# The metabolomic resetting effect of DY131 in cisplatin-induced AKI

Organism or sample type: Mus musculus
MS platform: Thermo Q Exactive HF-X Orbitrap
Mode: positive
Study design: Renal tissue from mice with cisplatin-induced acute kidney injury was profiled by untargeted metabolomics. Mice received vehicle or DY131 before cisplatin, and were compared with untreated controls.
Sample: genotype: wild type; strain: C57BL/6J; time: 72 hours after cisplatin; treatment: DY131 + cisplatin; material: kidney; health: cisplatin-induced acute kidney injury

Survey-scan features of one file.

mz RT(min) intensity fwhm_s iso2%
341.3 3.77 7.3e5 4 -
628.9 3.77 5.8e5 13 -
87.0 3.77 3.9e5 5 -
482.4 3.79 4.8e7 4 4
480.3 3.79 7.8e6 5 -
416.3 3.79 3.2e6 4 -
414.3 3.79 9.3e5 5 -
650.9 3.79 8.4e5 12 -
504.3 3.79 7.6e5 3 -
339.3 3.79 5.9e5 5 -
478.3 3.80 7.3e5 11 -
468.3 3.82 9.0e5 4 -
454.3 3.83 5.6e6 5 -
466.3 3.83 9.8e5 4 -
412.3 3.83 5.1e5 4 -
313.3 3.83 4.8e5 5 -
112.1 3.85 3.4e6 10 -
136.1 3.87 1.1e7 8 -
672.4 3.87 1.7e6 11 -
111.1 3.87 9.2e5 9 -
120.1 3.87 7.9e5 5 -
388.3 3.87 6.4e5 5 -
440.3 3.88 2.7e6 4 -
694.4 3.88 2.1e6 10 -
694.9 3.88 1.4e6 10 -
672.9 3.88 1.2e6 10 -
526.4 3.90 3.6e6 4 -
716.4 3.90 2.3e6 14 -
155.1 3.90 1.1e6 15 -
175.1 3.90 6.6e5 4 -
275.1 3.90 4.9e5 5 -
716.9 3.91 1.6e6 14 -
540.3 3.93 4.9e5 4 -
178.1 3.96 2.4e6 5 -
116.1 3.96 1.9e6 4 -
119.0 3.96 4.3e5 6 -
137.0 3.97 3.1e8 5 -
269.1 3.97 5.0e7 5 -
537.2 3.97 1.8e7 4 5
110.0 3.97 1.3e6 5 -
327.1 3.97 4.1e5 6 -
512.3 3.99 5.8e5 5 -
738.9 4.00 2.2e6 12 -
404.1 4.00 1.1e6 9 -
380.1 4.00 5.8e5 9 -
792.6 4.00 5.1e5 7 -
782.5 4.02 3.5e6 6 -
760.5 4.02 3.5e6 8 -
738.4 4.02 2.7e6 12 -
761.0 4.02 2.7e6 6 -
141.1 4.02 1.2e6 17 -
804.5 4.03 3.0e6 6 18
783.0 4.03 2.8e6 7 -
805.0 4.03 2.3e6 6 -
826.5 4.03 2.1e6 8 -
240.1 4.03 1.7e6 5 -
827.0 4.03 1.7e6 8 -
559.1 4.03 9.4e5 7 -
527.7 4.03 6.9e5 8 -
528.0 4.03 4.3e5 15 -
307.0 4.05 2.2e6 14 6
291.1 4.05 2.0e6 15 -
557.0 4.05 1.1e6 14 -
848.5 4.05 1.0e6 16 -
542.3 4.05 1.0e6 9 -
849.0 4.05 8.5e5 16 -
542.7 4.05 7.7e5 9 -
332.1 4.05 4.9e5 9 -
557.7 4.05 4.5e5 11 -
136.1 4.06 8.1e6 20 -
557.3 4.06 9.1e5 14 -
572.4 4.09 4.1e5 16 -
571.7 4.11 9.8e5 15 -
572.0 4.11 9.5e5 15 -
871.0 4.11 5.2e5 18 -
586.4 4.12 9.8e5 15 -
586.7 4.12 8.4e5 14 -
601.0 4.14 8.9e5 15 -
870.5 4.14 7.1e5 10 -
892.5 4.14 4.6e5 14 -
146.0 4.15 3.0e6 9 4
615.7 4.15 6.9e5 15 -
601.4 4.15 6.9e5 16 -
556.4 4.15 4.6e5 4 -
893.0 4.15 4.6e5 14 -
601.7 4.15 4.5e5 14 -
792.6 4.15 4.3e5 6 -
587.0 4.15 4.1e5 16 -
616.0 4.17 7.2e5 14 -
630.7 4.17 5.6e5 14 -
152.1 4.20 4.0e6 5 -
174.0 4.20 6.8e5 5 -
630.4 4.20 5.5e5 14 -
190.0 4.20 4.7e5 5 -
158.1 4.24 1.6e6 18 4
316.2 4.28 9.9e5 8 -
134.0 4.29 5.8e5 11 -
806.6 4.31 4.4e5 6 -
792.6 4.31 4.3e5 6 14
645.1 4.31 4.1e5 14 -
144.1 4.32 1.5e6 20 -
112.1 4.36 9.4e6 21 -
244.1 4.36 1.3e6 5 -
546.3 4.36 1.0e6 5 -
355.1 4.36 5.9e5 5 -
385.3 4.39 6.9e5 5 4
361.3 4.40 3.6e6 5 6
621.3 4.40 8.8e5 4 8
126.1 4.42 4.0e5 4 -
122.1 4.43 7.7e5 17 -
196.0 4.43 4.2e5 30 -
127.1 4.46 8.1e6 10 -
246.2 4.46 3.0e6 7 2
526.3 4.46 1.8e6 5 6
99.1 4.46 8.5e5 21 -
498.3 4.53 4.1e5 5 -
583.3 4.54 9.3e5 5 7
792.6 4.54 9.3e5 7 17
806.6 4.54 9.3e5 4 28
341.3 4.54 8.5e5 5 -
601.3 4.54 6.4e5 5 27
782.5 4.54 5.2e5 17 -
758.6 4.54 4.6e5 7 -
496.3 4.54 4.0e5 6 -
104.1 4.56 1.1e6 5 -
244.1 4.62 5.6e5 4 -
89.0 4.64 2.3e6 11 -
90.1 4.64 6.0e5 6 -
767.1 4.70 4.2e5 13 -
232.2 4.72 1.9e6 5 -
796.5 4.72 4.4e5 11 -
166.1 4.73 3.5e7 6 -
120.1 4.73 1.9e7 6 -
103.1 4.73 1.7e6 6 -
782.1 4.73 5.3e5 12 -
752.8 4.73 4.4e5 14 -
767.5 4.73 4.0e5 14 -
251.1 4.75 6.0e5 6 -
144.1 4.75 5.3e5 6 -
811.5 4.75 4.9e5 11 -
811.1 4.75 4.2e5 9 -
797.1 4.75 4.1e5 13 -
796.8 4.75 4.0e5 12 -
193.0 4.76 5.1e5 10 -
826.2 4.76 4.7e5 9 -
155.0 4.76 4.3e5 4 -
840.8 4.76 4.2e5 10 -
152.1 4.78 2.1e7 4 -
284.1 4.78 1.1e7 4 1
188.1 4.78 2.7e6 5 6
205.1 4.78 2.3e6 5 18
99.1 4.78 7.0e5 6 -
220.1 4.79 2.3e6 5 -
104.0 4.79 2.0e6 6 -
322.1 4.79 9.4e5 5 -
306.1 4.79 8.5e5 6 -
130.1 4.79 5.1e5 14 -
132.1 4.81 5.6e7 4 -
86.1 4.81 1.0e7 4 -
135.1 4.81 1.8e6 4 -
173.1 4.81 9.8e5 4 -
207.2 4.85 7.9e6 5 -
104.1 4.87 4.6e8 7 -
118.1 4.90 1.3e8 5 -
221.2 4.90 2.1e7 4 -
104.4 4.90 1.0e6 8 -
235.2 4.91 3.3e6 4 -
140.1 4.93 1.1e6 5 -
257.1 4.93 4.4e5 5 -
156.0 4.94 5.6e5 6 -
199.1 4.94 4.3e5 6 -
132.1 4.99 2.8e7 6 -
86.1 4.99 7.5e6 6 -
183.1 5.04 5.4e5 5 -
218.1 5.05 3.5e6 4 -
181.0 5.07 4.5e6 22 -
130.1 5.08 2.1e6 15 -
222.1 5.08 1.4e6 22 -
165.1 5.08 1.2e6 22 -
282.1 5.08 1.0e6 4 -
150.1 5.14 1.1e7 6 4
133.0 5.14 2.3e6 6 4
136.1 5.14 1.9e6 12 -
260.1 5.16 4.3e5 4 -
102.1 5.24 8.6e6 5 -
162.1 5.24 2.4e6 7 -
120.1 5.25 6.1e7 8 -
176.2 5.27 3.9e5 5 -
126.0 5.30 2.9e8 5 5
167.0 5.30 2.7e7 5 5
251.0 5.30 2.2e7 5 7
137.1 5.30 5.8e6 5 -
143.0 5.30 5.4e6 5 -
501.1 5.30 4.5e6 4 17
626.1 5.30 4.0e6 4 18
108.0 5.30 2.4e6 5 -
376.1 5.30 2.0e6 5 -
751.1 5.30 1.5e6 4 19
876.1 5.30 1.4e6 4 -
276.1 5.30 1.0e6 4 -
878.1 5.30 5.3e5 4 -
518.1 5.30 4.8e5 4 -
1018.1 5.30 4.0e5 5 -
246.0 5.31 4.7e5 7 -
104.1 5.37 1.4e7 12 -
212.1 5.37 1.5e6 4 -
118.1 5.39 2.8e7 6 -
229.2 5.39 1.3e6 5 -
72.1 5.39 5.3e5 6 -
203.1 5.40 8.3e5 5 -
141.1 5.42 1.7e6 7 -
182.1 5.43 7.3e6 5 -
165.1 5.43 1.2e6 12 -
241.2 5.45 5.8e5 5 -
204.1 5.47 7.3e7 5 -
262.2 5.47 4.1e6 4 -
85.0 5.47 1.3e6 4 -
206.1 5.47 4.7e5 5 -
184.1 5.50 8.0e5 5 -
188.1 5.50 5.3e5 11 -
277.1 5.50 4.4e5 4 -
116.1 5.53 7.3e7 4 -
157.1 5.53 4.2e5 4 -
192.0 5.56 4.0e6 4 -
194.0 5.56 4.7e5 5 -
156.0 5.56 4.0e5 4 -
84.9 5.57 2.7e6 5 -
86.9 5.57 1.0e6 5 -
182.9 5.59 4.1e5 5 -
136.9 5.62 8.6e7 5 15
234.9 5.62 4.6e7 5 21
332.9 5.62 3.6e7 5 28
528.8 5.62 7.5e6 5 -
430.9 5.62 7.3e6 5 -
626.8 5.62 6.9e6 5 -
628.8 5.62 3.4e6 4 19
530.8 5.62 3.2e6 5 21
432.9 5.62 2.6e6 5 15
724.8 5.62 1.8e6 5 -
822.8 5.62 1.3e6 4 -
336.9 5.62 1.1e6 5 -
666.8 5.62 1.1e6 5 -
726.8 5.62 9.7e5 5 -
824.8 5.62 9.1e5 4 -
238.9 5.62 7.0e5 5 -
920.7 5.62 7.0e5 4 -
862.7 5.62 6.7e5 5 -
766.7 5.62 6.5e5 5 -
668.8 5.62 6.1e5 5 -
922.8 5.62 5.5e5 4 -
960.7 5.62 5.2e5 5 -
962.7 5.62 5.1e5 4 -
140.9 5.62 4.9e5 5 -
864.7 5.62 4.8e5 5 -
80.0 5.62 4.5e5 5 -
176.9 5.63 1.8e7 8 21
290.9 5.63 2.0e6 6 -
372.8 5.63 1.6e6 5 -
764.7 5.63 9.4e5 5 -
470.8 5.63 8.0e5 6 -
292.9 5.63 5.6e5 6 -
568.8 5.63 5.5e5 5 -
374.8 5.63 5.3e5 5 -
94.9 5.65 6.8e6 6 -
96.9 5.65 8.2e5 10 -
102.1 5.70 9.5e5 13 -
248.1 5.71 4.7e6 5 -
120.1 5.73 6.1e6 19 -
218.1 5.74 3.8e6 5 -
181.0 5.76 1.2e6 31 -
204.1 5.76 8.8e5 6 -
104.1 5.80 3.9e6 22 -
130.1 5.80 1.1e6 29 -
205.1 5.82 2.3e6 4 4
230.1 5.84 1.0e6 4 4
76.1 5.85 1.4e6 5 -
151.1 5.85 8.3e5 4 -
160.2 5.87 7.8e5 4 -
85.1 5.88 3.2e6 5 -
146.1 5.88 4.1e5 7 -
245.1 5.90 5.7e6 4 4
283.1 5.90 1.7e6 4 9
184.1 5.90 1.6e6 4 26
201.1 5.90 8.1e5 4 5
148.0 5.90 7.4e5 13 -
200.1 5.90 4.8e5 5 -
187.1 5.93 1.2e6 4 -
126.1 5.95 1.6e6 7 -
160.1 5.95 5.3e5 13 -
109.1 5.95 4.1e5 7 -
129.1 6.01 6.0e5 4 -
111.1 6.05 4.6e5 22 -
198.1 6.06 1.6e6 4 -
110.0 6.08 2.2e6 4 -
360.2 6.08 1.3e6 3 -
174.1 6.09 7.8e5 12 -
275.2 6.11 1.4e6 4 -
260.1 6.11 1.1e6 4 -
469.1 6.11 6.0e5 3 -
247.1 6.12 2.2e6 4 -
192.1 6.12 5.0e5 6 -
265.1 6.14 2.9e6 6 -
122.1 6.14 1.9e6 6 -
144.0 6.14 8.2e5 6 -
132.1 6.15 2.3e8 4 1
90.1 6.15 1.1e7 6 -
263.1 6.15 7.9e6 4 -
114.1 6.15 1.4e6 5 -
131.7 6.15 5.6e5 4 -
154.1 6.17 6.4e7 4 -
136.0 6.17 2.4e7 4 -
285.1 6.17 5.0e6 4 -
329.1 6.17 1.9e6 4 -
216.0 6.17 1.6e6 4 -
170.0 6.17 1.0e6 7 -
282.0 6.17 8.0e5 3 -
482.1 6.17 4.6e5 5 -
176.0 6.18 2.9e7 4 -
364.0 6.18 1.1e6 4 -
298.0 6.18 8.9e5 4 -
446.0 6.18 5.7e5 5 -
504.0 6.18 5.0e5 4 -
105.0 6.20 4.9e7 5 -
269.0 6.20 4.0e7 4 1
187.0 6.20 3.8e7 4 -
129.0 6.20 2.5e7 4 -
146.0 6.20 1.0e7 5 -
351.0 6.20 7.7e6 4 -
293.0 6.20 6.3e6 4 -
227.0 6.20 6.2e6 4 -
433.0 6.20 5.7e6 4 -
515.0 6.20 3.2e6 4 -
375.0 6.20 2.6e6 4 -
539.0 6.20 2.1e6 4 -
457.0 6.20 1.9e6 4 -
200.1 6.20 1.4e6 3 -
597.0 6.20 1.3e6 3 -
333.0 6.20 1.1e6 4 -
480.9 6.20 6.6e5 4 -
184.1 6.21 2.8e7 4 -
250.9 6.21 2.0e6 4 -
266.1 6.21 2.0e6 4 -
316.9 6.21 9.8e5 4 -
398.9 6.21 7.0e5 4 -
125.0 6.21 4.8e5 4 -
211.0 6.21 4.5e5 4 -
234.9 6.23 8.5e5 5 -
274.9 6.23 8.0e5 5 -
168.9 6.23 6.9e5 5 -
162.1 6.24 1.6e8 5 1
102.1 6.24 6.8e5 8 -
103.0 6.24 4.2e5 5 -
118.1 6.28 3.8e6 4 -
120.1 6.28 3.3e6 10 -
130.1 6.28 6.5e5 4 -
132.1 6.29 1.2e7 8 -
144.1 6.32 1.0e6 4 -
146.1 6.34 1.4e6 6 -
407.2 6.34 4.8e5 5 -
129.1 6.37 3.3e6 5 -
362.2 6.37 8.8e5 5 -
117.1 6.40 1.7e7 5 -
99.1 6.40 2.3e6 5 -
174.1 6.42 6.5e5 23 -
76.0 6.42 3.9e5 5 -
90.1 6.43 3.4e6 3 -
123.1 6.45 2.0e6 10 -
255.1 6.45 9.0e5 8 -
91.1 6.45 5.2e5 21 -
148.0 6.48 2.4e6 8 -
241.1 6.48 1.3e6 4 -
229.2 6.48 9.3e5 5 -
263.1 6.48 7.6e5 4 -
393.2 6.49 9.8e5 4 -
111.1 6.49 5.0e5 17 -
136.1 6.51 1.9e6 25 2
217.1 6.51 9.8e5 5 -
166.1 6.51 4.7e5 7 -
104.1 6.54 7.6e6 5 -
86.1 6.54 1.6e6 5 -
87.0 6.54 1.6e6 5 -
302.2 6.56 6.6e5 5 -
258.1 6.57 5.5e5 4 -
231.2 6.57 4.1e5 5 -
110.1 6.57 4.0e5 5 -
147.1 6.59 5.7e7 6 1
130.0 6.59 3.2e7 6 -
84.0 6.59 6.1e6 6 -
169.1 6.59 4.9e6 6 -
171.1 6.59 3.2e6 6 -
185.0 6.59 1.4e6 6 -
101.1 6.59 1.0e6 6 -
316.2 6.59 7.7e5 4 -
191.0 6.59 7.6e5 7 -
244.1 6.61 1.8e6 5 -
261.1 6.61 1.6e6 4 -
283.1 6.61 1.5e6 4 -
299.1 6.61 1.0e6 4 10
228.1 6.61 7.4e5 14 -
220.1 6.61 5.0e5 5 -
